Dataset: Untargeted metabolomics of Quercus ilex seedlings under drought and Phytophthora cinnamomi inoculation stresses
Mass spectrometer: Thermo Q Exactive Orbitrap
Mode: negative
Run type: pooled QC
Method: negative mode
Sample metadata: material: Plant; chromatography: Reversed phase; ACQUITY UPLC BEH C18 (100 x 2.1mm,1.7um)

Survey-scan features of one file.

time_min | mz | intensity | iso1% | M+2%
0.51 | 784.0703 | 1.3e6 | - | -
0.51 | 144.0299 | 1.0e6 | - | -
0.51 | 265.0559 | 9.5e5 | - | -
0.51 | 142.9984 | 7.3e5 | - | -
0.51 | 204.0505 | 7.0e5 | - | -
0.52 | 647.2029 | 4.6e6 | 32 | -
0.52 | 170.9931 | 4.1e6 | - | -
0.52 | 117.0191 | 2.9e6 | - | -
0.52 | 75.0086 | 2.6e6 | - | -
0.52 | 686.0642 | 2.5e6 | 77 | -
0.52 | 159.0296 | 2.5e6 | - | -
0.52 | 211.0817 | 2.4e6 | - | -
0.52 | 602.0616 | 2.4e6 | 61 | -
0.52 | 175.0244 | 2.3e6 | - | -
0.52 | 134.8945 | 1.8e6 | - | -
0.52 | 429.0330 | 1.7e6 | - | -
0.52 | 221.0663 | 1.6e6 | - | -
0.52 | 645.1870 | 1.6e6 | - | -
0.52 | 72.9928 | 1.5e6 | - | -
0.52 | 188.0559 | 1.4e6 | - | -
0.52 | 441.0331 | 1.3e6 | - | -
0.52 | 141.0191 | 1.3e6 | - | -
0.52 | 98.9641 | 1.2e6 | - | -
0.52 | 395.0851 | 1.2e6 | - | -
0.52 | 118.9983 | 1.1e6 | - | -
0.52 | 138.9705 | 9.5e5 | - | -
0.52 | 97.9593 | 9.1e5 | - | -
0.52 | 181.0172 | 9.1e5 | - | -
0.52 | 222.9774 | 7.5e5 | - | -
0.52 | 362.1136 | 7.1e5 | - | -
0.52 | 157.0138 | 6.5e5 | - | -
0.52 | 233.0662 | 5.2e5 | - | -
0.53 | 116.9282 | 4.1e6 | - | -
0.53 | 303.0021 | 3.0e6 | - | -
0.53 | 419.0480 | 2.8e6 | - | -
0.53 | 443.1395 | 2.1e6 | - | -
0.53 | 321.0127 | 1.9e6 | - | -
0.53 | 219.0143 | 1.5e6 | - | -
0.53 | 154.9984 | 1.3e6 | - | -
0.53 | 112.9809 | 1.3e6 | - | -
0.53 | 327.0352 | 1.2e6 | - | -
0.53 | 139.0034 | 1.2e6 | - | -
0.53 | 497.1300 | 1.1e6 | - | -
0.53 | 593.1288 | 9.0e5 | - | -
0.53 | 745.1728 | 7.6e5 | - | -
0.53 | 160.0613 | 7.1e5 | - | -
0.53 | 228.9805 | 6.6e5 | - | -
0.53 | 378.0716 | 4.8e5 | - | -
0.53 | 466.0272 | 4.8e5 | - | -
0.55 | 194.9365 | 4.5e6 | - | -
0.55 | 405.1006 | 3.6e6 | 18 | -
0.55 | 311.0048 | 3.4e6 | - | -
0.55 | 403.0329 | 2.2e6 | - | -
0.55 | 216.0507 | 1.4e6 | - | -
0.55 | 238.9933 | 8.3e5 | - | -
0.55 | 189.8184 | 5.4e5 | - | -
0.56 | 347.0587 | 3.7e6 | 12 | -
0.56 | 194.9270 | 3.4e6 | - | -
0.56 | 389.9889 | 2.5e6 | - | -
0.56 | 216.9089 | 1.8e6 | - | -
0.56 | 435.9938 | 1.4e6 | - | -
0.56 | 377.9884 | 1.1e6 | - | -
0.56 | 405.0643 | 7.8e5 | - | -
0.56 | 387.0091 | 6.8e5 | - | -
0.56 | 475.1295 | 5.3e5 | - | -
0.56 | 299.0051 | 4.7e5 | - | -
0.56 | 196.8847 | 4.3e5 | - | -
0.57 | 259.0430 | 1.9e6 | - | -
0.57 | 112.9809 | 1.7e6 | - | -
0.57 | 311.0143 | 1.5e6 | - | -
0.57 | 310.9684 | 1.4e6 | - | -
0.57 | 230.9816 | 1.2e6 | - | -
0.57 | 314.8953 | 8.3e5 | - | -
0.57 | 132.2917 | 7.5e5 | - | -
0.57 | 133.7427 | 7.0e5 | - | -
0.57 | 112.4197 | 4.5e5 | - | -
0.57 | 335.9780 | 4.4e5 | - | -
0.59 | 78.9589 | 4.6e6 | - | -
0.59 | 291.0525 | 4.1e6 | 10 | -
0.59 | 252.9631 | 3.2e6 | - | -
0.59 | 112.9813 | 2.0e6 | - | -
0.59 | 216.9186 | 1.2e6 | - | -
0.59 | 333.0264 | 1.2e6 | - | -
0.59 | 247.0218 | 1.1e6 | - | -
0.59 | 347.0224 | 1.0e6 | - | -
0.59 | 347.0422 | 7.1e5 | - | -
0.59 | 335.0590 | 5.6e5 | - | -
0.59 | 164.9473 | 4.4e5 | - | -
0.60 | 143.0347 | 2.4e6 | - | -
0.60 | 290.0560 | 9.0e5 | - | -
0.60 | 292.9231 | 7.6e5 | - | -
0.60 | 307.0433 | 7.4e5 | - | -
0.61 | 289.0168 | 4.2e6 | 11 | -
0.61 | 274.0248 | 4.2e6 | 13 | 37
0.61 | 351.0733 | 2.0e6 | - | -
0.61 | 231.9307 | 1.3e6 | - | -
0.61 | 232.9389 | 1.3e6 | - | -
0.61 | 319.9465 | 1.1e6 | - | -
0.61 | 350.9493 | 9.5e5 | - | -
0.61 | 487.1298 | 7.6e5 | - | -
0.61 | 112.4201 | 6.7e5 | - | -
0.61 | 377.9519 | 5.9e5 | - | -
0.61 | 113.5536 | 5.7e5 | - | -
0.61 | 381.8791 | 5.6e5 | - | -
0.61 | 455.1036 | 4.5e5 | - | -
0.63 | 252.9726 | 3.7e6 | - | -
0.63 | 112.9812 | 3.1e6 | - | -
0.63 | 331.9471 | 3.0e6 | 18 | -
0.63 | 419.0600 | 1.4e6 | - | -
0.63 | 201.0013 | 1.3e6 | - | -
0.63 | 112.9907 | 1.2e6 | - | -
0.63 | 283.9021 | 1.0e6 | - | -
0.63 | 451.0867 | 8.7e5 | - | -
0.63 | 113.5554 | 7.1e5 | - | -
0.63 | 187.9411 | 5.7e5 | - | -
0.63 | 231.0314 | 5.5e5 | - | -
0.63 | 389.9526 | 5.2e5 | - | -
0.63 | 315.0524 | 5.0e5 | - | -
0.63 | 303.0715 | 4.7e5 | - | -
0.64 | 175.0609 | 2.7e6 | 7 | -
0.64 | 271.0220 | 8.8e5 | - | -
0.65 | 210.9621 | 2.9e6 | - | -
0.67 | 134.0469 | 1.7e6 | - | -
0.67 | 248.0396 | 1.3e6 | - | -
0.67 | 248.9599 | 9.6e5 | - | -
0.67 | 643.1717 | 7.9e5 | 36 | -
0.67 | 323.0975 | 7.3e5 | - | -
0.68 | 176.9357 | 3.6e6 | - | -
0.68 | 112.9887 | 2.2e6 | - | -
0.69 | 111.0086 | 3.0e6 | - | -
0.69 | 314.9048 | 1.0e6 | - | -
0.69 | 631.0567 | 6.2e5 | 33 | -
0.72 | 227.0324 | 6.6e5 | - | -
0.73 | 132.8676 | 1.0e6 | - | -
0.73 | 181.0174 | 8.6e5 | - | -
0.73 | 164.0643 | 7.1e5 | 21 | -
0.73 | 188.0562 | 7.0e5 | - | -
0.73 | 208.9829 | 4.9e5 | - | -
0.75 | 343.1239 | 3.8e6 | 13 | -
0.75 | 297.1185 | 2.1e6 | 13 | -
0.75 | 395.0954 | 1.9e6 | 10 | -
0.75 | 261.0375 | 1.2e6 | - | -
0.75 | 333.0951 | 6.4e5 | - | -
0.75 | 134.8648 | 5.9e5 | - | -
0.75 | 122.0244 | 4.2e5 | - | -
0.76 | 197.0219 | 8.6e5 | - | -
0.77 | 605.1926 | 2.3e6 | 24 | -
0.77 | 337.0771 | 1.9e6 | 16 | -
0.77 | 304.0781 | 1.8e6 | 14 | -
0.77 | 167.0208 | 6.7e5 | - | -
0.79 | 147.0296 | 2.5e6 | - | -
0.79 | 355.0301 | 1.1e6 | 18 | -
0.79 | 389.0356 | 8.5e5 | - | -
0.81 | 239.0592 | 4.9e5 | - | -
0.81 | 162.9026 | 4.7e5 | - | -
0.83 | 313.1136 | 2.2e6 | 14 | -
0.83 | 191.0099 | 1.1e6 | - | -
0.83 | 365.0847 | 5.8e5 | - | -
0.83 | 171.0408 | 5.7e5 | - | -
0.83 | 408.9550 | 4.8e5 | - | -
0.84 | 259.0068 | 9.9e5 | - | -
0.84 | 294.9929 | 7.2e5 | - | -
0.84 | 673.0887 | 5.3e5 | - | -
0.84 | 113.5555 | 4.9e5 | - | -
0.85 | 133.0140 | 4.3e6 | - | -
0.85 | 289.9363 | 4.1e6 | - | -
0.85 | 172.0613 | 2.9e6 | 8 | -
0.85 | 310.9780 | 2.1e6 | 7 | -
0.85 | 341.9074 | 1.3e6 | 12 | -
0.85 | 405.0280 | 7.7e5 | - | -
0.85 | 213.0013 | 7.0e5 | - | -
0.85 | 217.0159 | 6.6e5 | - | -
0.85 | 361.0578 | 6.6e5 | - | -
0.85 | 216.0509 | 6.4e5 | - | -
0.85 | 435.9576 | 6.1e5 | - | -
0.85 | 365.1081 | 5.1e5 | - | -
0.85 | 290.9451 | 4.8e5 | - | -
0.87 | 128.9327 | 4.0e6 | - | -
0.87 | 112.9816 | 2.1e6 | - | -
0.87 | 82.9460 | 1.2e6 | - | -
0.87 | 259.0219 | 1.2e6 | - | -
0.87 | 84.9430 | 9.1e5 | - | -
0.87 | 169.0253 | 5.2e5 | - | -
0.88 | 275.0381 | 3.8e6 | 9 | -
0.88 | 325.1135 | 8.3e5 | - | -
0.88 | 130.9298 | 7.7e5 | - | -
0.88 | 479.0463 | 4.6e5 | - | -
0.88 | 235.0456 | 4.6e5 | - | -
0.88 | 201.0405 | 4.3e5 | - | -
0.89 | 343.0664 | 4.3e6 | 14 | -
0.89 | 133.0504 | 2.7e6 | 5 | -
0.89 | 349.0535 | 1.8e6 | 9 | -
0.89 | 290.0878 | 1.1e6 | 14 | -
0.89 | 441.0441 | 7.6e5 | - | -
0.89 | 186.0405 | 4.8e5 | - | -
0.89 | 365.0699 | 4.6e5 | - | -
0.91 | 160.0613 | 2.3e6 | 8 | -
0.91 | 168.0664 | 2.2e6 | - | -
0.91 | 196.0224 | 2.2e6 | - | -
0.91 | 247.9938 | 1.9e6 | - | -
0.91 | 204.0874 | 1.0e6 | - | -
0.91 | 171.0297 | 7.3e5 | - | -
0.91 | 272.9575 | 4.8e5 | - | -
0.91 | 257.0777 | 4.4e5 | - | -
0.92 | 145.0140 | 4.4e5 | - | -
0.93 | 305.0662 | 1.8e6 | 18 | -
0.95 | 112.9821 | 1.9e6 | - | -
0.95 | 173.0816 | 1.8e6 | 10 | -
0.95 | 217.0350 | 1.6e6 | - | -
0.95 | 315.0354 | 6.3e5 | - | -
0.95 | 231.0118 | 5.4e5 | - | -
0.95 | 209.0492 | 4.3e5 | - | -
0.96 | 602.0616 | 1.3e6 | 69 | -
0.96 | 337.0924 | 7.9e5 | - | -
0.97 | 243.0619 | 2.5e6 | 12 | -
0.97 | 289.0674 | 2.1e6 | 10 | -
0.97 | 130.0507 | 1.3e6 | - | -
0.97 | 341.0385 | 1.1e6 | - | -
0.97 | 330.1189 | 7.3e5 | - | -
0.97 | 361.0771 | 6.4e5 | - | -
0.99 | 180.0664 | 3.1e6 | - | -
0.99 | 616.0515 | 2.3e6 | 49 | -
0.99 | 205.0351 | 2.1e6 | - | -
0.99 | 283.1031 | 1.1e6 | - | -
0.99 | 457.0511 | 1.0e6 | 50 | -
0.99 | 96.9714 | 8.0e5 | - | -
0.99 | 248.0536 | 7.9e5 | - | -
0.99 | 300.0250 | 5.5e5 | - | -
1.00 | 236.9778 | 2.6e6 | - | -
1.00 | 214.9960 | 2.2e6 | - | -
1.00 | 175.0245 | 1.4e6 | 10 | -
1.00 | 185.0062 | 1.4e6 | - | -
1.00 | 73.0293 | 1.1e6 | - | -
1.00 | 257.0276 | 7.5e5 | - | -
1.00 | 381.0668 | 7.2e5 | - | -
1.00 | 261.9413 | 6.9e5 | - | -
1.00 | 327.1291 | 6.1e5 | - | -
1.00 | 216.9439 | 6.0e5 | - | -
1.00 | 267.9074 | 5.1e5 | - | -
1.00 | 113.5548 | 5.0e5 | - | -
1.00 | 112.4204 | 4.8e5 | - | -
1.02 | 319.0663 | 7.3e5 | - | -
1.04 | 142.0507 | 1.6e6 | 10 | -
1.04 | 592.0282 | 6.6e5 | 47 | -
1.04 | 897.1870 | 4.8e5 | 59 | -
1.06 | 581.0369 | 1.6e6 | 54 | -
1.06 | 543.0397 | 1.0e6 | 50 | -
1.06 | 317.0873 | 8.1e5 | - | -
1.06 | 167.0347 | 5.3e5 | - | -
1.06 | 323.0977 | 4.3e5 | - | -
1.06 | 352.0093 | 4.3e5 | - | -
1.07 | 112.9814 | 2.1e6 | - | -
1.07 | 633.0726 | 1.8e6 | 32 | 8
1.07 | 185.0088 | 1.2e6 | - | -
1.07 | 429.0439 | 1.0e6 | - | -
1.07 | 327.0353 | 9.5e5 | 15 | -
1.07 | 531.0405 | 4.7e5 | 60 | -
1.07 | 631.0569 | 4.5e5 | 53 | -
1.08 | 123.0085 | 1.6e6 | - | -
1.08 | 361.0771 | 7.5e5 | - | -
1.08 | 288.9727 | 7.3e5 | - | -
1.08 | 169.0065 | 6.1e5 | - | -
1.08 | 313.9362 | 5.9e5 | - | -
1.08 | 337.0197 | 5.3e5 | - | -
1.08 | 237.0071 | 4.9e5 | - | -
1.10 | 78.9589 | 3.8e6 | - | -
1.11 | 229.0349 | 5.0e5 | - | -
1.12 | 563.1609 | 1.4e6 | 26 | -
1.12 | 609.1243 | 9.2e5 | 36 | -
1.12 | 103.0399 | 5.3e5 | - | -
1.15 | 694.0616 | 1.7e6 | 57 | -
1.15 | 737.2347 | 7.6e5 | - | -
1.16 | 561.0213 | 1.8e6 | 48 | -
1.16 | 549.0226 | 1.8e6 | 51 | -
1.16 | 599.0191 | 1.0e6 | 42 | -
1.16 | 170.9932 | 9.7e5 | - | -
1.16 | 610.0097 | 8.5e5 | 70 | -
1.16 | 881.1921 | 5.9e5 | 52 | 17
1.16 | 558.0273 | 5.8e5 | 46 | -
1.16 | 154.9984 | 5.5e5 | - | -
1.18 | 266.9908 | 4.4e6 | 9 | -
1.18 | 125.0242 | 3.4e6 | 6 | -
1.18 | 166.9983 | 2.3e6 | 8 | -
1.18 | 339.0351 | 1.8e6 | 15 | -
1.18 | 622.4913 | 6.9e5 | 48 | -
1.18 | 237.0013 | 6.5e5 | - | -
1.18 | 148.9644 | 5.4e5 | - | -
1.18 | 296.1063 | 5.2e5 | - | -
1.18 | 204.9906 | 4.4e5 | - | -
1.18 | 362.1086 | 4.3e5 | - | -
1.18 | 110.9757 | 4.2e5 | - | -
1.19 | 645.1875 | 2.5e6 | 28 | -
1.21 | 329.0873 | 2.7e6 | 15 | -
1.21 | 359.0615 | 7.5e5 | - | -
1.21 | 933.0629 | 7.1e5 | - | -
1.21 | 515.0158 | 6.2e5 | 58 | -
1.21 | 815.0942 | 4.6e5 | 68 | -
1.21 | 427.0642 | 4.4e5 | - | -
1.22 | 407.0433 | 8.2e5 | - | -
1.22 | 298.0328 | 7.7e5 | - | -
1.23 | 231.0271 | 6.6e5 | - | -
1.25 | 483.0774 | 5.6e5 | - | -
1.25 | 364.1244 | 4.3e5 | - | -
1.26 | 697.0555 | 2.3e6 | 59 | -
1.26 | 664.0694 | 2.2e6 | 53 | -
1.26 | 746.0437 | 1.0e6 | 81 | -
1.26 | 735.5226 | 8.5e5 | 84 | -
1.26 | 76.2879 | 5.7e5 | - | -
1.26 | 761.5082 | 4.6e5 | 96 | -
1.26 | 76.2866 | 4.3e5 | - | -
1.27 | 685.0565 | 1.5e6 | 73 | -
1.27 | 76.2308 | 5.5e5 | - | -
1.29 | 295.1029 | 4.1e6 | - | -
1.29 | 637.0569 | 8.6e5 | 64 | -
1.29 | 393.0801 | 6.8e5 | - | -
1.30 | 165.0554 | 9.7e5 | - | -
1.31 | 78.9589 | 3.5e6 | - | -
1.31 | 282.0840 | 8.9e5 | - | -
1.31 | 773.0911 | 8.8e5 | 83 | -
1.33 | 391.0302 | 4.4e6 | 34 | -
1.33 | 147.0661 | 2.2e6 | 6 | -
1.33 | 745.1799 | 1.3e6 | 26 | -
1.33 | 881.0442 | 5.7e5 | 31 | -
1.33 | 346.0773 | 5.2e5 | - | -
1.33 | 463.4914 | 4.4e5 | 41 | -
1.36 | 182.0457 | 2.5e6 | 9 | -
1.37 | 78.9589 | 4.1e6 | - | -
1.37 | 96.9600 | 2.6e6 | - | -
1.37 | 523.0431 | 6.3e5 | 41 | -
1.37 | 685.1820 | 6.3e5 | 41 | -
1.38 | 113.5549 | 7.0e5 | - | -
1.38 | 112.4201 | 6.9e5 | - | -
1.38 | 535.0614 | 6.0e5 | 65 | -
1.38 | 405.0933 | 5.1e5 | - | -
1.40 | 609.1242 | 1.2e6 | 33 | -
1.41 | 457.0595 | 1.9e6 | 24 | -
1.41 | 341.0507 | 1.5e6 | 19 | 13
1.41 | 377.0721 | 1.2e6 | 16 | -
1.41 | 365.0481 | 9.0e5 | 13 | -
1.41 | 463.0256 | 8.8e5 | 17 | -
1.41 | 581.0365 | 5.6e5 | - | -
1.41 | 411.0538 | 5.5e5 | - | -
1.41 | 442.9917 | 5.3e5 | - | -
1.41 | 687.1401 | 5.2e5 | 29 | -
1.41 | 171.0660 | 5.1e5 | - | -
1.42 | 186.0769 | 2.4e6 | 9 | -
1.42 | 671.0955 | 5.5e5 | 69 | -
1.42 | 145.0504 | 4.9e5 | - | -
1.45 | 201.0402 | 4.1e6 | 9 | -
1.45 | 407.0432 | 6.6e5 | 32 | -
1.45 | 815.0941 | 4.5e5 | 43 | -
1.48 | 197.0452 | 5.0e5 | - | -
1.48 | 694.0613 | 4.5e5 | 57 | -
1.49 | 421.1347 | 2.3e6 | 18 | -
1.49 | 89.0243 | 2.0e6 | 5 | -
1.49 | 473.1062 | 6.6e5 | - | -
1.49 | 235.0455 | 6.3e5 | - | -
1.49 | 620.0722 | 4.3e5 | 67 | -
1.50 | 881.1922 | 1.1e6 | 49 | 17
1.50 | 221.0663 | 6.2e5 | - | -
1.53 | 112.9820 | 2.1e6 | - | -
1.55 | 933.0628 | 3.4e6 | 47 | 15
1.55 | 477.0186 | 2.5e6 | 40 | -
1.55 | 515.0157 | 2.3e6 | 49 | -
1.55 | 89.0243 | 1.8e6 | - | -
1.55 | 526.0066 | 1.4e6 | 47 | -
1.55 | 465.0197 | 1.2e6 | 46 | -
1.55 | 538.4885 | 1.1e6 | 51 | -
1.55 | 162.9822 | 5.0e5 | - | -
1.55 | 751.1504 | 4.9e5 | - | -
1.55 | 1031.0396 | 4.6e5 | 52 | -
1.55 | 474.0250 | 4.5e5 | 61 | -
1.55 | 933.5643 | 4.3e5 | - | -
1.56 | 633.0723 | 1.4e6 | 26 | 8
1.57 | 78.9589 | 4.3e6 | - | -
1.57 | 265.0925 | 3.4e6 | 9 | -
1.57 | 550.0304 | 8.4e5 | 63 | -
1.57 | 363.0690 | 6.8e5 | - | -
1.59 | 347.0977 | 1.7e6 | 17 | -
1.59 | 331.0665 | 1.4e6 | - | -
1.59 | 297.1185 | 8.4e5 | 17 | -
1.60 | 645.1874 | 1.5e6 | 26 | -
1.63 | 147.0660 | 1.6e6 | - | -
1.63 | 359.0978 | 4.2e5 | - | -
1.64 | 89.0243 | 1.7e6 | - | -
1.65 | 315.0717 | 9.8e5 | 18 | -
1.67 | 112.9814 | 2.2e6 | - | -
1.67 | 309.1186 | 1.0e6 | 12 | -
1.68 | 881.0443 | 1.7e6 | 34 | 10
1.68 | 611.0663 | 6.1e5 | 68 | -
1.68 | 463.4914 | 4.4e5 | 61 | -
1.68 | 851.0549 | 4.2e5 | 37 | -
1.71 | 475.0329 | 5.9e5 | 39 | -
1.72 | 411.0232 | 2.0e6 | 14 | -
1.72 | 325.1066 | 1.1e6 | 15 | -
1.72 | 317.0507 | 6.9e5 | - | -
1.74 | 118.9039 | 9.2e5 | - | -
1.74 | 113.5543 | 6.4e5 | - | -
1.74 | 112.4200 | 6.3e5 | - | -
1.75 | 401.1082 | 2.2e6 | 18 | -
